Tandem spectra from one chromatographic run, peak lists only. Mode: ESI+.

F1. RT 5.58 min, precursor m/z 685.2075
peaks = [
    (172.0941, 36),
    (212.0534, 32),
    (236.1154, 30),
    (298.0431, 40),
    (299.0128, 34),
    (354.0982, 100),
    (355.0990, 70),
    (356.1049, 47),
    (477.1415, 34),
    (522.7948, 34)
]

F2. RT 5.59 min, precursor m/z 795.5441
peaks = [
    (229.0070, 23),
    (258.9114, 22),
    (373.0791, 24),
    (412.8973, 23),
    (511.5607, 24),
    (537.3912, 38),
    (538.3940, 23),
    (558.0378, 22),
    (599.8873, 24),
    (795.5361, 100)
]

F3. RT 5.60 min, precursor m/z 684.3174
peaks = [
    (123.9193, 22),
    (138.1286, 46),
    (212.0547, 63),
    (334.8532, 23),
    (335.0754, 27),
    (335.1580, 100),
    (336.1697, 35),
    (362.1693, 76),
    (363.1704, 46),
    (684.3079, 76)
]

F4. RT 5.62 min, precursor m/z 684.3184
peaks = [
    (98.0924, 42),
    (138.1328, 34),
    (140.1354, 22),
    (199.0373, 36),
    (212.0522, 67),
    (335.1541, 29),
    (336.1419, 31),
    (362.1675, 100),
    (464.3080, 23),
    (684.3217, 45)
]

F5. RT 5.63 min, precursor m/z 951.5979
peaks = [
    (156.0950, 13),
    (297.1710, 13),
    (435.1748, 21),
    (437.1895, 100),
    (438.1954, 35),
    (438.3027, 12),
    (439.1973, 28),
    (537.3942, 65),
    (538.3955, 30),
    (539.4000, 21)
]

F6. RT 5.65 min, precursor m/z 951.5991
peaks = [
    (427.7292, 24),
    (428.2233, 21),
    (437.1924, 100),
    (438.1973, 56),
    (438.3300, 33),
    (439.2087, 23),
    (537.3873, 88),
    (538.3991, 50),
    (539.4001, 55),
    (714.0687, 23)
]

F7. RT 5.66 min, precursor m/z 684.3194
peaks = [
    (124.1131, 14),
    (138.1279, 11),
    (212.0507, 45),
    (213.0565, 13),
    (335.1582, 49),
    (336.1600, 13),
    (362.1662, 100),
    (363.1675, 18),
    (446.2598, 11),
    (684.3151, 61)
]

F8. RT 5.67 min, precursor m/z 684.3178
peaks = [
    (98.0949, 20),
    (180.0853, 15),
    (212.0495, 66),
    (213.0626, 13),
    (335.1534, 55),
    (362.1693, 100),
    (363.1746, 16),
    (364.1626, 12),
    (446.2579, 14),
    (684.3118, 41)
]

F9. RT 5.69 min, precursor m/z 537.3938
peaks = [
    (60.8858, 8),
    (234.9947, 8),
    (273.8892, 8),
    (284.0446, 8),
    (289.1560, 8),
    (309.8264, 8),
    (315.1425, 11),
    (431.3553, 9),
    (450.0943, 8),
    (537.3936, 100)
]

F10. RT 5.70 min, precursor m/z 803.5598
peaks = [
    (289.1497, 7),
    (537.3937, 100),
    (538.3973, 43),
    (539.3985, 11),
    (540.3733, 6)
]

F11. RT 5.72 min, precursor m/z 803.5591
peaks = [
    (128.9515, 10),
    (246.8690, 8),
    (271.2407, 10),
    (289.1580, 9),
    (289.1830, 12),
    (402.7965, 8),
    (537.3932, 100),
    (538.0050, 8),
    (538.3921, 29),
    (539.3846, 18)
]

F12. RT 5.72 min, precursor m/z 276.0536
peaks = [
    (94.8629, 31),
    (98.9973, 28),
    (123.0406, 41),
    (141.0298, 30),
    (154.0171, 100),
    (155.0226, 30),
    (167.0995, 33),
    (187.0590, 29),
    (234.0159, 35),
    (234.9608, 31)
]

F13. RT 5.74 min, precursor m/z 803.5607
peaks = [
    (186.9747, 11),
    (293.1329, 10),
    (537.3912, 100),
    (538.3993, 46),
    (539.3951, 19),
    (542.0555, 10),
    (602.7771, 10),
    (671.9068, 10),
    (715.9745, 10),
    (801.5046, 10)
]

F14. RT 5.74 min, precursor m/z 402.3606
peaks = [
    (97.0975, 37),
    (145.0815, 29),
    (154.0700, 25),
    (160.1218, 25),
    (193.9874, 42),
    (201.1123, 26),
    (272.1725, 24),
    (283.2658, 100),
    (355.1808, 29),
    (371.1060, 26)
]

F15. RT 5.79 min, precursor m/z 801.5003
peaks = [
    (146.0973, 15),
    (275.0993, 13),
    (315.1777, 14),
    (500.9517, 14),
    (537.3962, 100),
    (539.3802, 27),
    (600.1846, 15),
    (616.3192, 14),
    (641.7060, 20),
    (801.5019, 21)
]

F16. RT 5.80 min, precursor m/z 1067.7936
peaks = [
    (174.9703, 55),
    (313.1836, 99),
    (314.1891, 50),
    (488.0063, 65),
    (507.5037, 52),
    (552.2041, 40),
    (553.3846, 98),
    (554.3917, 100),
    (555.3828, 50),
    (938.9885, 53)
]

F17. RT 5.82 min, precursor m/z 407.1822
peaks = [
    (75.9915, 25),
    (102.0866, 24),
    (129.0812, 21),
    (151.0902, 24),
    (180.0910, 21),
    (202.1181, 24),
    (210.9302, 28),
    (323.2263, 28),
    (361.2831, 23),
    (407.1811, 100)
]

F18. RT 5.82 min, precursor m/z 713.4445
peaks = [
    (111.0387, 22),
    (127.0316, 25),
    (209.0411, 28),
    (278.8987, 22),
    (305.1042, 22),
    (347.9333, 25),
    (481.2892, 23),
    (574.7723, 26),
    (635.1631, 22),
    (713.4426, 100)
]

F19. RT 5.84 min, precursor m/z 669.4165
peaks = [
    (155.0627, 28),
    (199.0905, 28),
    (228.1342, 32),
    (323.2101, 28),
    (331.1664, 32),
    (392.1973, 28),
    (419.2260, 30),
    (420.1108, 28),
    (422.4843, 34),
    (669.4092, 100)
]

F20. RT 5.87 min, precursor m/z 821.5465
peaks = [
    (537.3926, 100),
    (538.3954, 34),
    (539.3956, 12)
]

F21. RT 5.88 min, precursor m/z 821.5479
peaks = [
    (537.3928, 100),
    (538.3974, 44),
    (539.3945, 13),
    (540.4042, 5)
]

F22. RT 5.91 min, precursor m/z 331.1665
peaks = [
    (91.0562, 14),
    (127.0101, 12),
    (149.0930, 21),
    (171.9949, 13),
    (187.0164, 36),
    (188.0130, 21),
    (219.0403, 100),
    (228.0022, 13),
    (240.2630, 24),
    (242.2842, 13)
]

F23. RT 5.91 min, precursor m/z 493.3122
peaks = [
    (126.0578, 13),
    (155.0623, 14),
    (173.9346, 13),
    (200.1030, 11),
    (208.8542, 10),
    (251.0773, 11),
    (254.1458, 11),
    (387.2627, 13),
    (464.9946, 12),
    (493.3118, 100)
]

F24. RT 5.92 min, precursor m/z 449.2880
peaks = [
    (111.0408, 16),
    (117.0729, 17),
    (127.0326, 21),
    (215.1047, 15),
    (260.0786, 15),
    (274.2055, 15),
    (325.8674, 14),
    (372.3722, 18),
    (441.3835, 14),
    (449.2866, 100)
]

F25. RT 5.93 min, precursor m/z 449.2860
peaks = [
    (137.0915, 23),
    (172.0575, 27),
    (182.9953, 27),
    (184.8875, 23),
    (212.0272, 28),
    (244.1775, 25),
    (306.8345, 30),
    (323.2175, 26),
    (385.1737, 24),
    (449.2862, 100)
]

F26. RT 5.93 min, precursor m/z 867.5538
peaks = [
    (128.9569, 26),
    (287.0747, 22),
    (351.1372, 41),
    (351.2603, 24),
    (352.1524, 26),
    (353.1915, 24),
    (356.1789, 29),
    (537.3920, 100),
    (537.8602, 23),
    (538.4003, 66)
]

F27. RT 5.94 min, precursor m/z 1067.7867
peaks = [
    (148.0621, 28),
    (206.7997, 25),
    (313.1812, 47),
    (380.8268, 23),
    (410.9138, 27),
    (537.3920, 32),
    (553.3797, 100),
    (554.3941, 33),
    (558.9125, 23),
    (871.0409, 23)
]

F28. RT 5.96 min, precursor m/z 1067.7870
peaks = [
    (256.1294, 23),
    (313.1764, 65),
    (314.1825, 30),
    (530.7064, 22),
    (553.3823, 100),
    (554.3810, 71),
    (554.5731, 21),
    (555.3942, 37),
    (863.1581, 22),
    (1041.9834, 21)
]

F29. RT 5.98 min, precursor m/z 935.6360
peaks = [
    (149.0932, 14),
    (321.1400, 30),
    (417.2361, 13),
    (419.1759, 34),
    (420.1801, 17),
    (420.2017, 19),
    (421.2287, 100),
    (422.2290, 19),
    (423.2277, 20),
    (481.8530, 13)
]

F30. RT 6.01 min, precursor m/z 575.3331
peaks = [
    (150.0280, 16),
    (213.0371, 16),
    (277.1798, 15),
    (278.1810, 18),
    (299.1612, 100),
    (300.1660, 23),
    (355.1432, 16),
    (385.1779, 17),
    (409.1448, 14),
    (439.2285, 15)
]

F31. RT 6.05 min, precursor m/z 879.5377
peaks = [
    (105.0418, 24),
    (216.0427, 31),
    (243.1647, 25),
    (365.1357, 100),
    (366.1235, 34),
    (366.1530, 46),
    (367.1309, 23),
    (373.1252, 24),
    (537.3944, 99),
    (538.3755, 34)
]

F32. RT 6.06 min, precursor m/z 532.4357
peaks = [
    (104.9984, 56),
    (143.0179, 100),
    (145.0239, 44),
    (227.8098, 37),
    (236.9572, 35),
    (309.1680, 39),
    (324.1773, 39),
    (369.1967, 34),
    (385.1669, 74),
    (386.1924, 35)
]

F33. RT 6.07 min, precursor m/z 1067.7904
peaks = [
    (158.9551, 17),
    (313.1784, 49),
    (314.1901, 36),
    (453.0079, 17),
    (537.3913, 40),
    (541.4155, 22),
    (553.3830, 100),
    (554.3889, 46),
    (555.3863, 32),
    (557.2807, 17)
]

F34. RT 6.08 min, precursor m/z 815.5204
peaks = [
    (130.9854, 16),
    (248.1997, 17),
    (299.0574, 18),
    (482.8798, 17),
    (491.7903, 17),
    (537.3931, 65),
    (538.3888, 17),
    (540.3879, 20),
    (729.3933, 16),
    (815.5092, 100)
]

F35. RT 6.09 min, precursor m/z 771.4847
peaks = [
    (236.0083, 16),
    (261.0197, 13),
    (266.9960, 15),
    (316.1820, 21),
    (447.0800, 13),
    (485.5560, 15),
    (538.4236, 14),
    (686.3700, 13),
    (738.5273, 13),
    (771.4777, 100)
]

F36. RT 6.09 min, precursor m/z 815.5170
peaks = [
    (292.2405, 23),
    (367.2852, 19),
    (375.8444, 20),
    (432.7989, 19),
    (484.7932, 20),
    (537.3981, 100),
    (538.3902, 43),
    (539.4061, 34),
    (540.3954, 18),
    (815.5090, 83)
]

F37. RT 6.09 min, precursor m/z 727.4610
peaks = [
    (162.1454, 19),
    (219.0045, 14),
    (271.1478, 20),
    (280.9734, 17),
    (369.2101, 16),
    (464.2693, 18),
    (552.7000, 17),
    (568.1589, 18),
    (641.3178, 18),
    (727.4573, 100)
]

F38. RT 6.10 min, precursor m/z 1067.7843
peaks = [
    (263.1948, 29),
    (282.9485, 18),
    (312.0724, 18),
    (312.1005, 21),
    (313.1787, 34),
    (314.1750, 18),
    (445.0580, 20),
    (553.3918, 100),
    (554.3881, 37),
    (843.5646, 18)
]

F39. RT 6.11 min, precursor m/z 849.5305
peaks = [
    (335.1263, 10),
    (336.1270, 13),
    (537.3922, 100),
    (538.3917, 32),
    (539.3964, 9),
    (675.9902, 4)
]

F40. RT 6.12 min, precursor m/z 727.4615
peaks = [
    (95.0879, 5),
    (155.0622, 5),
    (257.1429, 5),
    (335.1192, 5),
    (410.4985, 6),
    (435.2271, 5),
    (463.2517, 7),
    (641.3532, 12),
    (642.3366, 6),
    (727.4595, 100)
]

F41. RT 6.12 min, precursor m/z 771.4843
peaks = [
    (133.9497, 18),
    (215.0930, 15),
    (303.1225, 15),
    (365.3806, 20),
    (397.0847, 18),
    (547.6908, 18),
    (633.8249, 15),
    (685.3716, 16),
    (761.1340, 17),
    (771.4876, 100)
]

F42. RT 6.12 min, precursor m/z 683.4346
peaks = [
    (157.0838, 8),
    (231.0598, 7),
    (303.1364, 7),
    (331.1812, 6),
    (371.1863, 6),
    (460.2598, 6),
    (480.0458, 7),
    (537.3867, 6),
    (598.3285, 8),
    (683.4338, 100)
]

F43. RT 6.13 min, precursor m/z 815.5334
peaks = [
    (537.3927, 100),
    (538.3946, 38),
    (539.3942, 15)
]

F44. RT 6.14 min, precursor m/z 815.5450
peaks = [
    (301.1387, 5),
    (537.3923, 100),
    (538.3953, 31),
    (539.3975, 10)
]

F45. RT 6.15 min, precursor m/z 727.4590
peaks = [
    (172.0575, 11),
    (172.9725, 11),
    (229.0853, 11),
    (243.1119, 13),
    (249.0880, 11),
    (333.2925, 10),
    (348.2193, 15),
    (570.7284, 12),
    (659.0293, 11),
    (727.4540, 100)
]

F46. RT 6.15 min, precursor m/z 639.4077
peaks = [
    (213.1137, 6),
    (235.0644, 7),
    (273.1155, 8),
    (279.0564, 8),
    (301.1405, 8),
    (361.1911, 19),
    (362.1933, 8),
    (553.3042, 14),
    (567.3337, 6),
    (639.4028, 100)
]

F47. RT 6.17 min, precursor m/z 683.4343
peaks = [
    (214.1190, 8),
    (215.1104, 8),
    (285.1087, 9),
    (435.2182, 9),
    (554.3998, 7),
    (585.7756, 7),
    (597.9875, 8),
    (678.3344, 7),
    (680.4586, 8),
    (683.4314, 100)
]

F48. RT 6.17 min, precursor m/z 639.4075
peaks = [
    (243.1181, 6),
    (244.1380, 5),
    (257.1421, 7),
    (347.1801, 6),
    (375.1994, 5),
    (395.4878, 6),
    (513.2627, 7),
    (553.2997, 19),
    (554.3040, 6),
    (639.4081, 100)
]

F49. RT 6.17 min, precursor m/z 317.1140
peaks = [
    (126.9526, 95),
    (134.9466, 40),
    (149.1005, 49),
    (162.9755, 60),
    (198.9769, 68),
    (216.9792, 69),
    (225.1470, 100),
    (226.1546, 38),
    (234.9914, 52),
    (253.0118, 78)
]

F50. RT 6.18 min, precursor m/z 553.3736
peaks = [
    (111.0400, 15),
    (215.1104, 15),
    (277.1034, 14),
    (301.1387, 20),
    (313.1849, 23),
    (338.9630, 14),
    (431.8016, 14),
    (465.2236, 24),
    (551.3554, 100),
    (553.3697, 27)
]

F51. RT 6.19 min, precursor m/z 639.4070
peaks = [
    (204.9834, 8),
    (275.3008, 6),
    (287.1470, 9),
    (341.1360, 6),
    (375.1800, 9),
    (375.2082, 7),
    (391.2000, 6),
    (409.2373, 6),
    (466.8247, 6),
    (639.4067, 100)
]

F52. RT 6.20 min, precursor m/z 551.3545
peaks = [
    (128.0184, 7),
    (150.1279, 7),
    (155.0666, 11),
    (215.0977, 7),
    (271.1441, 8),
    (286.1819, 6),
    (313.1788, 9),
    (465.2518, 16),
    (480.9926, 7),
    (551.3533, 100)
]

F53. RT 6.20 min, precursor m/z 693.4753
peaks = [
    (216.9857, 7),
    (234.9913, 11),
    (290.9084, 6),
    (341.2205, 7),
    (344.7813, 9),
    (418.3060, 8),
    (497.2613, 7),
    (532.2530, 6),
    (537.3971, 7),
    (693.4772, 100)
]

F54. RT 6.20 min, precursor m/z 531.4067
peaks = [
    (121.0632, 43),
    (125.1321, 33),
    (143.0155, 85),
    (145.0119, 34),
    (164.9760, 41),
    (215.1076, 40),
    (216.9822, 49),
    (234.9977, 36),
    (297.8989, 37),
    (385.1645, 100)
]

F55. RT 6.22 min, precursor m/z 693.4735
peaks = [
    (121.0909, 22),
    (212.9500, 22),
    (218.9958, 32),
    (259.2543, 21),
    (403.1863, 21),
    (540.1063, 25),
    (576.4824, 22),
    (578.1083, 21),
    (599.1323, 24),
    (693.4729, 100)
]

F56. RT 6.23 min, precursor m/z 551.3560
peaks = [
    (139.0819, 8),
    (143.0604, 7),
    (156.0722, 8),
    (171.0651, 11),
    (186.0823, 12),
    (188.9859, 8),
    (214.2532, 8),
    (373.2562, 7),
    (425.2181, 10),
    (551.3506, 100)
]

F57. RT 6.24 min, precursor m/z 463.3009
peaks = [
    (157.0738, 8),
    (235.0036, 12),
    (243.1338, 11),
    (253.9143, 10),
    (266.0149, 8),
    (315.1921, 11),
    (377.1951, 15),
    (378.1992, 9),
    (448.3353, 9),
    (463.3009, 100)
]

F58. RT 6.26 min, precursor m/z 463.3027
peaks = [
    (127.0352, 11),
    (133.1010, 12),
    (151.0707, 11),
    (156.0784, 18),
    (186.0901, 11),
    (218.0689, 11),
    (253.0871, 11),
    (337.1668, 23),
    (377.2017, 24),
    (463.3003, 100)
]

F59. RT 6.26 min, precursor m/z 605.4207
peaks = [
    (129.9878, 13),
    (175.0045, 14),
    (277.1731, 14),
    (315.1931, 33),
    (316.2021, 13),
    (379.8410, 15),
    (537.3954, 18),
    (538.3879, 17),
    (599.3659, 14),
    (605.4245, 100)
]

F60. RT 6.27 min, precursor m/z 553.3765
peaks = [
    (151.9895, 21),
    (156.0278, 24),
    (229.0884, 27),
    (313.1780, 29),
    (314.1821, 24),
    (339.2270, 24),
    (451.1758, 24),
    (490.2911, 21),
    (551.3568, 100),
    (551.5309, 25)
]

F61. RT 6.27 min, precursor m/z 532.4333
peaks = [
    (107.0854, 20),
    (143.0163, 100),
    (216.9842, 34),
    (267.9792, 21),
    (284.8031, 24),
    (372.2032, 21),
    (376.1919, 24),
    (385.1732, 33),
    (403.1853, 27),
    (433.9716, 20)
]

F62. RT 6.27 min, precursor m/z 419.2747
peaks = [
    (69.8936, 16),
    (115.0572, 16),
    (142.9866, 18),
    (143.0794, 17),
    (144.9606, 16),
    (146.9429, 21),
    (182.0032, 14),
    (216.9871, 22),
    (228.0863, 19),
    (419.2736, 100)
]

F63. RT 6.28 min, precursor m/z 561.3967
peaks = [
    (99.0469, 14),
    (162.9269, 11),
    (180.9414, 10),
    (215.0842, 10),
    (216.9828, 12),
    (239.1467, 11),
    (350.8651, 10),
    (393.2113, 11),
    (468.8523, 11),
    (561.3962, 100)
]

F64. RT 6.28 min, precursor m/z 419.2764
peaks = [
    (98.9775, 17),
    (142.0596, 19),
    (146.9767, 15),
    (156.0751, 17),
    (192.8358, 15),
    (280.9034, 17),
    (293.1395, 17),
    (377.1421, 16),
    (387.1725, 16),
    (419.2739, 100)
]

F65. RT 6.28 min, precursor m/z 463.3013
peaks = [
    (163.1480, 23),
    (199.0935, 21),
    (218.0836, 23),
    (225.1560, 27),
    (265.8428, 26),
    (333.2018, 22),
    (337.1371, 22),
    (337.1641, 23),
    (356.8856, 23),
    (463.2958, 100)
]

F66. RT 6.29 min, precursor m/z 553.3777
peaks = [
    (234.9547, 27),
    (301.9351, 21),
    (306.9009, 22),
    (313.1866, 29),
    (338.9008, 23),
    (349.1299, 23),
    (354.3326, 22),
    (386.1862, 23),
    (466.2399, 31),
    (551.3510, 100)
]

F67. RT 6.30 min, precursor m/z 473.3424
peaks = [
    (189.1610, 8),
    (205.1032, 9),
    (215.1397, 9),
    (234.9883, 8),
    (305.1475, 9),
    (347.1915, 8),
    (403.1778, 9),
    (427.2849, 8),
    (470.3577, 8),
    (473.3412, 100)
]

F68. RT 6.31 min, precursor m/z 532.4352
peaks = [
    (143.0191, 78),
    (171.0722, 51),
    (216.9837, 50),
    (234.9976, 43),
    (253.0064, 45),
    (259.1646, 60),
    (261.1743, 49),
    (385.1667, 97),
    (385.2834, 49),
    (403.1736, 100)
]

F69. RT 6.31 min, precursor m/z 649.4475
peaks = [
    (115.0786, 12),
    (177.1650, 12),
    (322.2487, 11),
    (328.2250, 12),
    (375.2622, 13),
    (397.0134, 12),
    (537.3923, 23),
    (571.9752, 11),
    (647.7455, 11),
    (649.4428, 100)
]

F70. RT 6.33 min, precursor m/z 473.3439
peaks = [
    (117.0729, 10),
    (205.0747, 11),
    (217.2174, 11),
    (219.0252, 10),
    (262.9722, 10),
    (267.2011, 8),
    (314.2316, 9),
    (403.1682, 10),
    (469.4775, 9),
    (473.3408, 100)
]

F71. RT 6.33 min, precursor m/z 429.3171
peaks = [
    (123.1164, 15),
    (202.1155, 17),
    (203.1127, 13),
    (229.0764, 14),
    (241.7949, 13),
    (253.2011, 13),
    (263.1207, 14),
    (282.1759, 13),
    (403.1881, 12),
    (429.3173, 100)
]

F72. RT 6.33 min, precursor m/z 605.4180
peaks = [
    (215.0959, 8),
    (237.9909, 7),
    (240.0217, 9),
    (249.0020, 7),
    (421.1605, 8),
    (537.4009, 22),
    (538.4043, 8),
    (539.3896, 7),
    (585.5303, 10),
    (605.4224, 100)
]

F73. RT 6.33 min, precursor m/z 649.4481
peaks = [
    (133.0069, 21),
    (301.1230, 28),
    (309.2101, 25),
    (355.1732, 23),
    (403.2241, 21),
    (443.3342, 21),
    (537.3832, 95),
    (538.3901, 23),
    (618.1293, 22),
    (649.4396, 100)
]

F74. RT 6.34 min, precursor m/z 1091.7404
peaks = [
    (240.9595, 20),
    (409.1423, 38),
    (411.1469, 18),
    (412.1213, 11),
    (421.1850, 11),
    (538.9828, 13),
    (577.3325, 100),
    (578.3372, 21),
    (579.3332, 63),
    (629.0437, 11)
]

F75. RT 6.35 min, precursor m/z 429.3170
peaks = [
    (159.1159, 18),
    (196.0749, 18),
    (197.0907, 19),
    (215.0376, 17),
    (216.9829, 31),
    (218.0220, 18),
    (259.8220, 22),
    (317.1776, 24),
    (339.2419, 18),
    (429.3128, 100)
]

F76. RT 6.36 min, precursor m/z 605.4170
peaks = [
    (164.9223, 24),
    (170.0896, 26),
    (202.9256, 23),
    (225.0397, 23),
    (331.1575, 24),
    (434.1709, 27),
    (481.2635, 25),
    (537.3925, 43),
    (538.3913, 51),
    (605.4167, 100)
]

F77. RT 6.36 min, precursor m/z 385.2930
peaks = [
    (75.9343, 17),
    (110.1053, 20),
    (145.1031, 27),
    (180.9844, 16),
    (210.1218, 19),
    (216.9858, 25),
    (217.1031, 17),
    (226.0829, 16),
    (369.1837, 16),
    (385.2903, 100)
]

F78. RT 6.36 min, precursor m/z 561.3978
peaks = [
    (163.0719, 10),
    (178.9764, 9),
    (220.9382, 9),
    (308.1506, 11),
    (366.1916, 10),
    (397.4301, 9),
    (411.2007, 11),
    (487.3255, 11),
    (519.7505, 8),
    (561.3948, 100)
]

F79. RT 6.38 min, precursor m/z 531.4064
peaks = [
    (104.9977, 94),
    (106.9990, 27),
    (115.0180, 38),
    (143.0166, 100),
    (144.0221, 25),
    (218.0049, 28),
    (218.8427, 24),
    (385.1720, 52),
    (386.1794, 27),
    (403.1909, 27)
]

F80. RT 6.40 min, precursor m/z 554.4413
peaks = [
    (102.0903, 28),
    (115.0397, 11),
    (123.1138, 26),
    (283.2632, 78),
    (284.2644, 24),
    (285.9193, 10),
    (313.1814, 13),
    (340.3205, 100),
    (341.3172, 31),
    (366.3311, 10)
]

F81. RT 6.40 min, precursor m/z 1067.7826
peaks = [
    (269.2186, 16),
    (313.1780, 51),
    (314.1819, 26),
    (352.8811, 14),
    (553.3847, 100),
    (554.1639, 15),
    (554.3881, 50),
    (555.3682, 20),
    (556.4637, 14),
    (586.2623, 17)
]

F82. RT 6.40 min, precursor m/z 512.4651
peaks = [
    (89.0022, 15),
    (105.0023, 12),
    (115.0199, 29),
    (133.0307, 10),
    (143.0155, 100),
    (144.0151, 10),
    (161.0321, 10),
    (311.2879, 12),
    (368.3511, 15),
    (369.3600, 12)
]

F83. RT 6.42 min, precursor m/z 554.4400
peaks = [
    (102.0891, 25),
    (109.0967, 25),
    (123.1172, 78),
    (283.2609, 86),
    (284.2657, 34),
    (313.1803, 61),
    (340.3186, 100),
    (341.3238, 63),
    (342.3311, 35),
    (366.3420, 26)
]

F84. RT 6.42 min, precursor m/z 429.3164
peaks = [
    (123.1185, 13),
    (126.9486, 12),
    (248.7582, 14),
    (274.0603, 11),
    (289.8873, 10),
    (303.3477, 11),
    (310.9939, 12),
    (343.9095, 11),
    (356.8441, 13),
    (429.3149, 100)
]

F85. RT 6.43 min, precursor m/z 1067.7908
peaks = [
    (219.2107, 11),
    (263.1948, 10),
    (313.1813, 46),
    (534.3854, 13),
    (537.3942, 20),
    (550.8672, 10),
    (552.8543, 10),
    (553.3807, 100),
    (554.3369, 13),
    (554.3912, 35)
]

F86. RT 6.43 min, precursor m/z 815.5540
peaks = [
    (54.9986, 14),
    (185.9472, 16),
    (297.2292, 13),
    (301.1504, 13),
    (366.1341, 14),
    (414.7758, 14),
    (537.3934, 100),
    (537.4503, 14),
    (538.3984, 35),
    (539.4073, 18)
]

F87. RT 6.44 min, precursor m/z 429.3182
peaks = [
    (68.9483, 11),
    (124.0412, 11),
    (173.9974, 10),
    (203.0842, 11),
    (241.1647, 11),
    (272.1164, 10),
    (331.1701, 11),
    (347.7106, 12),
    (347.9518, 11),
    (429.3203, 100)
]

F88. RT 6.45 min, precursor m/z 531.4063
peaks = [
    (105.0010, 58),
    (115.0237, 48),
    (123.0166, 24),
    (127.0585, 24),
    (143.0136, 100),
    (216.9798, 39),
    (234.9921, 56),
    (294.1353, 25),
    (385.1700, 51),
    (403.1794, 32)
]

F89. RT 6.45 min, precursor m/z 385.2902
peaks = [
    (144.9400, 20),
    (147.1432, 17),
    (201.0048, 18),
    (277.0934, 18),
    (278.1812, 19),
    (311.2887, 19),
    (323.1029, 22),
    (355.1466, 19),
    (355.2217, 17),
    (385.2879, 100)
]

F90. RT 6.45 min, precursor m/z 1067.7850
peaks = [
    (288.0670, 15),
    (313.1776, 38),
    (314.1830, 17),
    (343.9759, 14),
    (385.1659, 14),
    (537.3954, 20),
    (550.8624, 14),
    (553.3861, 100),
    (554.3884, 40),
    (616.3684, 15)
]

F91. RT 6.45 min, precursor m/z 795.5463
peaks = [
    (198.0056, 21),
    (234.9925, 33),
    (385.1710, 31),
    (403.1868, 19),
    (450.7782, 18),
    (451.3066, 22),
    (534.8852, 26),
    (535.3566, 20),
    (538.3940, 59),
    (795.5414, 100)
]

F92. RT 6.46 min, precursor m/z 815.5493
peaks = [
    (301.1504, 14),
    (385.1698, 12),
    (394.7756, 14),
    (474.9006, 14),
    (537.3967, 100),
    (538.3915, 32),
    (539.4037, 14),
    (540.4045, 15),
    (767.4779, 14),
    (812.4976, 12)
]

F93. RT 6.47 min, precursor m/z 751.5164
peaks = [
    (259.9532, 5),
    (337.1149, 5),
    (463.5532, 5),
    (485.0911, 5),
    (490.9918, 5),
    (497.7202, 7),
    (589.3987, 5),
    (599.2291, 5),
    (749.6951, 6),
    (751.5134, 100)
]

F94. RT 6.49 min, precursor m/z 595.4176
peaks = [
    (221.1437, 7),
    (308.6888, 5),
    (309.2025, 100),
    (310.2064, 23),
    (311.2063, 11)
]

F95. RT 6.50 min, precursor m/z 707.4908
peaks = [
    (265.9174, 4),
    (273.9221, 4),
    (316.1503, 4),
    (375.2428, 4),
    (385.1812, 4),
    (385.1863, 5),
    (436.6667, 4),
    (537.3918, 5),
    (569.4313, 4),
    (707.4877, 100)
]

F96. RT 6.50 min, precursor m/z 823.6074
peaks = [
    (196.1891, 4),
    (309.2110, 7),
    (314.1038, 8),
    (536.8224, 4),
    (537.3940, 100),
    (538.3922, 36),
    (539.3936, 24),
    (643.1995, 4)
]

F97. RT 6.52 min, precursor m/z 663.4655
peaks = [
    (120.0070, 2),
    (121.0712, 3),
    (308.9688, 3),
    (331.9172, 3),
    (398.2202, 3),
    (481.2507, 4),
    (586.1570, 3),
    (656.8502, 3),
    (659.7559, 3),
    (663.4639, 100)
]

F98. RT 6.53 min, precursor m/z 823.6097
peaks = [
    (201.8073, 10),
    (244.2929, 10),
    (311.2505, 15),
    (399.0428, 10),
    (426.5038, 10),
    (462.1280, 9),
    (537.3956, 100),
    (538.4015, 48),
    (539.3938, 19),
    (579.3439, 10)
]

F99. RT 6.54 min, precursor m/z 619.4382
peaks = [
    (138.9317, 3),
    (240.9569, 10),
    (242.9622, 5),
    (292.8807, 3),
    (409.1418, 9),
    (410.1245, 4),
    (451.9964, 3),
    (577.3498, 5),
    (579.3314, 5),
    (619.4368, 100)
]

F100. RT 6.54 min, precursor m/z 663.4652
peaks = [
    (171.8775, 10),
    (292.0093, 9),
    (385.1652, 8),
    (435.2082, 8),
    (439.3828, 7),
    (495.2562, 12),
    (534.3858, 8),
    (551.3162, 9),
    (613.2548, 10),
    (663.4672, 100)
]

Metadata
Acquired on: maXis
This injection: run type: standard; extract: methanol; dose: 10 µM
Dataset: NIH Pharmacologically Active Library
